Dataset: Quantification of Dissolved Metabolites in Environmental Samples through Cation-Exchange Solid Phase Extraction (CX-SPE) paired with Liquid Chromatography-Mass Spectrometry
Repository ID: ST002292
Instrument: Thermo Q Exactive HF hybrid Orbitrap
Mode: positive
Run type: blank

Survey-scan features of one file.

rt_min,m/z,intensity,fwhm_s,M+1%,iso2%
0.08,179.093,1.6e7,3,-,-
0.08,81.045,6.6e6,4,-,-
0.08,126.066,3.8e6,6,-,-
0.08,107.061,3.1e6,3,-,-
0.08,120.056,2.8e6,4,-,-
0.08,137.082,1.6e6,3,-,-
0.08,68.050,1.5e6,4,-,-
0.08,112.051,8.6e5,5,-,-
0.08,125.071,5.5e5,4,-,-
0.08,167.093,4.4e5,3,-,-
0.08,100.040,3.9e5,5,-,-
0.08,93.045,3.8e5,5,-,-
0.08,69.045,3.3e5,4,-,-
0.08,115.050,1.6e5,5,-,-
0.10,123.079,2.0e7,4,-,-
0.10,124.087,9.7e6,3,6,-
0.10,66.034,2.0e6,3,-,-
0.10,67.030,9.9e5,5,-,-
0.10,125.082,9.5e5,4,-,-
0.10,149.082,8.7e5,3,-,-
0.10,97.040,3.5e5,5,-,-
0.10,153.077,2.1e5,4,-,-
0.10,150.066,2.0e5,3,-,-
0.10,108.056,1.6e5,6,-,-
0.10,162.078,1.6e5,4,-,-
0.12,74.097,3.6e7,4,-,-
0.12,111.092,3.2e7,4,-,-
0.12,90.092,7.7e6,6,-,-
0.12,88.076,5.4e6,3,-,-
0.12,99.092,4.6e6,5,-,-
0.12,72.081,4.4e6,7,-,-
0.12,87.092,3.8e6,5,-,-
0.12,113.108,3.1e6,6,-,-
0.12,97.076,2.7e6,3,-,-
0.12,100.112,1.2e6,15,-,-
0.12,114.092,1.1e6,4,-,-
0.12,101.071,9.9e5,15,-,-
0.12,85.077,9.5e5,5,-,-
0.12,70.066,8.5e5,4,-,-
0.12,109.076,7.2e5,5,-,-
0.12,126.103,6.9e5,5,-,-
0.12,86.061,5.4e5,15,-,-
0.12,130.086,3.9e5,5,-,-
0.12,127.087,3.8e5,5,-,-
0.12,116.107,3.8e5,7,-,-
0.12,142.097,2.5e5,5,-,-
0.12,138.103,2.3e5,5,-,-
0.12,115.087,2.1e5,8,-,-
0.12,100.087,2.0e5,5,-,-
0.12,128.082,2.0e5,6,-,-
0.12,129.066,2.0e5,19,-,-
0.12,150.103,1.9e5,4,-,-
0.12,156.113,1.9e5,5,-,-
0.12,117.066,1.9e5,3,-,-
0.12,89.035,1.6e5,7,-,-
0.12,144.138,1.6e5,7,-,-
0.12,139.087,1.6e5,5,-,-
0.12,154.097,1.5e5,5,-,-
0.12,136.087,1.5e5,5,-,-
0.12,89.071,1.4e5,8,-,-
0.12,139.098,1.4e5,5,-,-
0.13,118.065,1.8e6,14,8,-
0.13,149.023,1.2e6,18,8,-
0.13,428.275,8.0e5,10,20,4
0.13,177.055,3.8e5,24,-,-
0.13,61.040,3.5e5,8,-,-
0.13,73.040,3.3e5,15,-,-
0.13,223.096,2.7e5,17,15,-
0.13,153.090,2.5e5,7,-,-
0.13,103.087,1.8e5,12,-,-
0.13,396.394,1.8e5,7,-,-
0.13,339.264,1.4e5,7,-,-
0.15,285.181,1.5e5,16,16,-
0.16,270.148,1.4e6,81,10,-
0.16,95.019,5.3e5,24,-,-
0.16,257.153,2.9e5,10,-,-
0.16,194.085,2.9e5,83,-,-
0.18,296.045,2.5e6,23,4,-
0.18,341.103,3.1e5,21,-,-
0.18,269.035,2.9e5,20,-,-
0.20,309.041,4.3e6,82,4,-
0.20,354.098,8.2e5,50,-,-
0.22,128.954,3.1e5,8,-,-
0.23,441.270,2.4e5,81,-,-
0.23,212.033,1.5e5,83,-,-
0.28,62.982,1.8e5,73,-,-
0.31,89.108,1.9e5,75,-,-
0.46,128.954,3.2e5,17,-,-
0.47,368.098,6.2e5,80,-,-
0.50,81.045,2.2e5,25,-,-
0.52,87.056,4.5e5,206,4,-
0.60,130.159,2.6e5,70,-,-
0.64,105.045,1.4e5,5,-,-
0.85,128.954,2.4e5,43,-,-
0.91,81.045,2.1e5,23,-,-
1.02,367.094,1.1e7,80,-,-
1.02,411.989,2.0e5,76,-,-
1.02,105.045,1.4e5,20,-,-
1.10,92.037,3.0e6,732,-,-
1.10,340.083,2.3e5,81,-,-
